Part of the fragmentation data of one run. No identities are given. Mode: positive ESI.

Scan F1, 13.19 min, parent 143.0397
[56.9652, 32]
[60.9580, 3]
[61.0074, 5]
[70.0127, 31]
[72.0810, 2]
[78.9974, 6]
[79.0180, 100]
[85.0761, 4]
[88.0233, 34]
[97.0078, 13]
[100.1121, 4]
[102.0132, 3]
[102.0219, 2]
[114.1154, 14]
[120.0238, 26]

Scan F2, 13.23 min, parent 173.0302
[55.0740, 3]
[60.9868, 3]
[78.9974, 4]
[80.9928, 18]
[99.0035, 25]
[104.0088, 20]
[122.0195, 74]
[132.0039, 33]
[150.0142, 100]

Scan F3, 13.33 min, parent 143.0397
[56.9652, 28]
[60.9580, 2]
[61.0075, 5]
[70.0128, 31]
[72.0810, 2]
[78.9973, 4]
[79.0180, 100]
[85.0762, 4]
[88.0233, 31]
[97.0078, 11]
[100.1124, 4]
[102.0133, 2]
[102.0222, 1]
[114.1154, 13]
[120.0238, 23]

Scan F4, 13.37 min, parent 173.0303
[60.9869, 1]
[78.9973, 3]
[80.9928, 5]
[97.0079, 7]
[99.0035, 28]
[100.1122, 2]
[104.0088, 6]
[108.9880, 3]
[122.0195, 73]
[126.9983, 4]
[128.1435, 1]
[132.0038, 24]
[145.0352, 1]
[150.0144, 100]
[173.0304, 4]

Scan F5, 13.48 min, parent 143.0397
[56.9652, 27]
[60.9580, 3]
[60.9869, 1]
[61.0075, 6]
[70.0127, 31]
[72.0810, 2]
[78.9971, 4]
[79.0180, 100]
[85.0763, 4]
[88.0233, 32]
[97.0078, 10]
[100.1122, 3]
[102.0133, 2]
[102.0222, 2]
[114.1154, 12]
[120.0238, 23]

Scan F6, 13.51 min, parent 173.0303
[60.9869, 3]
[80.9928, 8]
[97.0085, 2]
[99.0034, 27]
[104.0088, 18]
[122.0195, 68]
[132.0037, 29]
[150.0145, 100]
[160.9206, 2]
[163.0939, 2]
[173.0308, 2]

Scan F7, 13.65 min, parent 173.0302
[78.9971, 3]
[80.9928, 7]
[97.0079, 7]
[99.0035, 28]
[100.1123, 2]
[104.0088, 7]
[122.0195, 75]
[126.9985, 4]
[132.0038, 21]
[150.0145, 100]
[173.0304, 4]

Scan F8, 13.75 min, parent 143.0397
[56.9652, 26]
[60.9580, 2]
[61.0075, 5]
[70.0127, 31]
[72.0810, 2]
[78.9972, 3]
[79.0180, 100]
[85.0763, 3]
[88.0233, 32]
[97.0078, 9]
[100.1124, 4]
[102.0131, 2]
[114.1153, 12]
[120.0238, 22]

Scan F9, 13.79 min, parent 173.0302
[78.9972, 3]
[80.9927, 5]
[97.0078, 6]
[99.0034, 28]
[100.1122, 2]
[104.0085, 7]
[122.0194, 75]
[126.9982, 2]
[132.0037, 23]
[145.0356, 3]
[150.0143, 100]
[173.0307, 4]

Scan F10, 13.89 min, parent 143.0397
[56.9652, 31]
[60.9580, 1]
[60.9869, 1]
[61.0075, 5]
[70.0128, 34]
[72.0809, 2]
[78.9973, 5]
[79.0180, 100]
[85.0762, 3]
[88.0234, 32]
[97.0078, 10]
[100.1122, 4]
[102.0131, 1]
[102.0338, 1]
[114.1153, 13]
[120.0238, 21]

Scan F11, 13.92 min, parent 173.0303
[78.9971, 3]
[80.9926, 6]
[97.0078, 7]
[99.0034, 30]
[100.1122, 3]
[104.0087, 6]
[108.9876, 1]
[122.0194, 71]
[126.9983, 4]
[128.1435, 1]
[132.0037, 21]
[145.0355, 2]
[148.9776, 1]
[150.0144, 100]
[173.0301, 4]

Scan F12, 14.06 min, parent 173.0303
[78.9971, 2]
[80.9927, 5]
[97.0077, 6]
[99.0034, 29]
[100.1123, 1]
[104.0086, 7]
[108.9878, 2]
[122.0195, 74]
[126.9983, 3]
[132.0037, 24]
[145.0358, 2]
[150.0144, 100]
[173.0306, 4]

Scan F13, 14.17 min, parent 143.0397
[56.9652, 26]
[60.9580, 3]
[60.9867, 1]
[61.0074, 5]
[70.0128, 29]
[72.0810, 2]
[78.9972, 3]
[79.0180, 100]
[85.0762, 3]
[88.0233, 31]
[97.0078, 9]
[100.1123, 3]
[102.0128, 2]
[114.1154, 10]
[120.0238, 18]

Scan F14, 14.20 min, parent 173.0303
[72.9545, 3]
[80.9929, 10]
[99.0033, 16]
[104.0089, 17]
[122.0195, 67]
[126.9980, 3]
[132.0039, 26]
[150.0144, 100]
[154.9565, 2]
[154.9701, 2]
[173.0297, 2]

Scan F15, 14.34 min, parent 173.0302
[78.9972, 2]
[80.9928, 7]
[97.0078, 7]
[99.0035, 30]
[100.1120, 2]
[104.0087, 7]
[122.0194, 78]
[126.9981, 4]
[128.1433, 1]
[132.0037, 24]
[145.0351, 3]
[150.0144, 100]
[173.0304, 5]

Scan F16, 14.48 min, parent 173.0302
[60.9869, 2]
[78.9970, 2]
[80.9927, 7]
[97.0078, 5]
[99.0034, 27]
[100.1121, 3]
[104.0087, 6]
[108.9879, 1]
[122.0194, 75]
[126.9982, 3]
[132.0038, 22]
[145.0354, 2]
[148.9771, 1]
[150.0143, 100]
[173.0300, 4]

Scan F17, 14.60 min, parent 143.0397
[56.9652, 30]
[60.9580, 2]
[60.9868, 1]
[61.0075, 6]
[70.0128, 32]
[72.0810, 2]
[78.9972, 3]
[79.0180, 100]
[85.0761, 3]
[88.0233, 30]
[97.0078, 8]
[100.1123, 3]
[102.0132, 1]
[114.1154, 9]
[120.0238, 18]

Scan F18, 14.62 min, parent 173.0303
[78.9973, 2]
[80.9928, 5]
[97.0077, 6]
[99.0035, 26]
[100.1120, 1]
[104.0087, 5]
[108.9876, 2]
[122.0194, 71]
[126.9983, 3]
[132.0038, 23]
[145.0353, 1]
[148.9775, 1]
[149.9789, 2]
[150.0144, 100]
[173.0305, 5]

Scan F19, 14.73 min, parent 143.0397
[56.9652, 26]
[60.9581, 2]
[61.0076, 4]
[70.0128, 31]
[72.0809, 1]
[78.9972, 3]
[79.0180, 100]
[85.0762, 3]
[88.0233, 34]
[97.0077, 7]
[100.1123, 4]
[102.0132, 1]
[114.1153, 9]
[120.0238, 17]

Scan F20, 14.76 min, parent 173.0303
[78.9972, 4]
[80.9927, 6]
[97.0078, 8]
[99.0035, 29]
[100.1123, 3]
[104.0088, 8]
[108.9879, 1]
[122.0195, 80]
[126.9982, 3]
[132.0037, 23]
[145.0356, 3]
[148.9778, 1]
[150.0144, 100]
[173.0304, 4]

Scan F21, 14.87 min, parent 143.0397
[56.9652, 27]
[60.9580, 2]
[61.0075, 5]
[70.0128, 31]
[72.0810, 2]
[78.9972, 3]
[79.0181, 100]
[85.0764, 3]
[88.0234, 32]
[97.0078, 7]
[100.1122, 3]
[102.0132, 1]
[102.0341, 1]
[114.1154, 10]
[120.0238, 15]

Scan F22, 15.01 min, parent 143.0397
[56.9653, 32]
[61.0074, 6]
[70.0128, 35]
[72.0810, 2]
[78.9973, 3]
[79.0181, 100]
[85.0762, 2]
[88.0233, 30]
[97.0079, 3]
[100.1123, 4]
[102.0134, 1]
[114.1154, 10]
[120.0239, 15]

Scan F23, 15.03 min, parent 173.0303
[54.0719, 2]
[80.9929, 16]
[99.0036, 21]
[104.0086, 19]
[108.9876, 3]
[122.0194, 73]
[132.0037, 28]
[150.0145, 100]

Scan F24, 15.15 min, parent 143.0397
[56.9652, 29]
[60.9580, 2]
[61.0075, 6]
[70.0128, 34]
[72.0810, 1]
[78.9975, 2]
[79.0180, 100]
[85.0761, 3]
[88.0233, 26]
[97.0078, 6]
[100.1122, 4]
[114.1154, 11]
[120.0238, 13]

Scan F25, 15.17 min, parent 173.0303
[62.9828, 1]
[78.9973, 3]
[80.9927, 6]
[97.0079, 8]
[99.0035, 28]
[100.1123, 1]
[104.0089, 7]
[108.9877, 2]
[122.0195, 79]
[126.9980, 4]
[132.0038, 22]
[145.0357, 3]
[150.0145, 100]
[173.0302, 6]

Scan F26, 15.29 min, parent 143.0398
[56.9653, 29]
[60.9581, 2]
[61.0075, 6]
[70.0128, 38]
[72.0810, 2]
[78.9972, 2]
[79.0181, 100]
[85.0762, 3]
[88.0234, 26]
[97.0079, 5]
[100.1123, 3]
[102.0341, 1]
[114.1154, 8]
[120.0238, 10]

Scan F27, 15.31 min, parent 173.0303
[60.9868, 1]
[62.9827, 1]
[78.9972, 3]
[80.9927, 5]
[97.0078, 7]
[99.0035, 28]
[100.1123, 3]
[104.0086, 6]
[108.9876, 2]
[122.0194, 75]
[126.9984, 3]
[128.1435, 1]
[132.0037, 22]
[145.0356, 3]
[150.0144, 100]
[173.0304, 6]

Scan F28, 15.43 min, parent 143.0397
[56.9652, 29]
[60.9580, 1]
[61.0075, 6]
[70.0128, 38]
[72.0809, 2]
[79.0180, 100]
[85.0762, 3]
[88.0233, 25]
[97.0078, 4]
[100.1123, 3]
[102.0341, 2]
[114.1154, 9]
[120.0237, 8]

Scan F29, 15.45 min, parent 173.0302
[78.9971, 3]
[80.9926, 5]
[97.0078, 6]
[99.0034, 30]
[100.1120, 3]
[104.0086, 8]
[108.9878, 3]
[122.0194, 80]
[126.9981, 3]
[128.1437, 2]
[132.0036, 20]
[145.0355, 3]
[150.0143, 100]
[173.0307, 7]

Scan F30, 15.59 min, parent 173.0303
[80.9930, 17]
[99.0035, 28]
[104.0089, 16]
[108.9878, 4]
[113.8691, 3]
[122.0194, 77]
[132.0040, 25]
[150.0145, 100]
[151.8960, 3]
[173.0290, 3]

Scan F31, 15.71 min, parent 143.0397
[56.9652, 29]
[61.0075, 6]
[70.0128, 38]
[72.0811, 2]
[79.0180, 100]
[85.0761, 2]
[88.0233, 22]
[97.0079, 3]
[100.1123, 3]
[102.0339, 3]
[114.1153, 6]
[120.0238, 5]

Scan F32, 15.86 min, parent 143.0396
[56.9652, 31]
[61.0074, 6]
[70.0128, 38]
[79.0180, 100]
[88.0233, 31]
[100.1123, 3]
[114.1155, 5]
[120.0237, 4]

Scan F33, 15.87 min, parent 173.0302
[78.9972, 3]
[80.9929, 4]
[97.0077, 6]
[99.0034, 29]
[100.1121, 5]
[104.0084, 6]
[108.9880, 1]
[122.0194, 76]
[126.9981, 4]
[128.1440, 1]
[132.0037, 23]
[145.0354, 4]
[145.1012, 1]
[150.0144, 100]
[173.0302, 8]

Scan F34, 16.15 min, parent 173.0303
[62.9827, 1]
[78.9971, 2]
[80.9928, 7]
[97.0079, 7]
[99.0035, 34]
[100.1121, 5]
[104.0090, 8]
[122.0195, 89]
[126.9986, 3]
[128.1439, 2]
[132.0038, 24]
[141.0701, 2]
[145.0352, 5]
[150.0145, 100]
[173.0306, 10]

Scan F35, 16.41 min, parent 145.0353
[60.9580, 3]
[60.9868, 4]
[62.9294, 5]
[72.0092, 3]
[78.9973, 7]
[80.9930, 2]
[81.0146, 5]
[90.0197, 5]
[97.0078, 15]
[99.0033, 8]
[100.1122, 9]
[104.0086, 6]
[121.9664, 10]
[122.0194, 100]
[145.0357, 8]

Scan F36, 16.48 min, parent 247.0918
[52.9968, 4]
[62.9821, 69]
[124.0872, 10]
[167.0642, 5]
[247.0922, 100]

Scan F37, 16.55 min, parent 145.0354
[58.0655, 2]
[60.9580, 3]
[60.9868, 3]
[62.9294, 9]
[72.0091, 3]
[78.9971, 6]
[80.9930, 3]
[81.0145, 9]
[90.0200, 4]
[97.0078, 18]
[99.0033, 6]
[100.1121, 11]
[104.0085, 5]
[115.0543, 1]
[117.0701, 2]
[121.9664, 19]
[122.0194, 100]
[145.0354, 9]

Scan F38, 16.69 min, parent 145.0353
[58.0656, 1]
[60.9581, 5]
[60.9868, 1]
[62.9294, 18]
[72.0091, 2]
[78.9972, 5]
[80.9398, 1]
[80.9930, 3]
[81.0145, 11]
[90.0198, 4]
[97.0078, 17]
[99.0035, 7]
[100.1123, 13]
[103.9557, 3]
[104.0088, 6]
[105.0704, 1]
[117.0702, 1]
[121.9664, 36]
[122.0194, 100]
[145.0355, 9]

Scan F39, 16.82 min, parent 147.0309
[60.9868, 2]
[64.9276, 3]
[78.9972, 3]
[97.0078, 7]
[99.0034, 4]
[100.9990, 1]
[106.0041, 3]
[122.0193, 3]
[123.9645, 8]
[124.0151, 100]
[142.0258, 14]
[147.0310, 10]

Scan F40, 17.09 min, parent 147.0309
[60.9869, 3]
[64.9276, 11]
[76.0019, 3]
[97.0084, 3]
[106.0045, 3]
[123.9645, 27]
[124.0152, 100]
[142.0255, 5]
[147.0313, 3]

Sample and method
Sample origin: Camellia sinensis
Instrument: Thermo Q-Exactive Focus
Material: dark tea leaves
Study: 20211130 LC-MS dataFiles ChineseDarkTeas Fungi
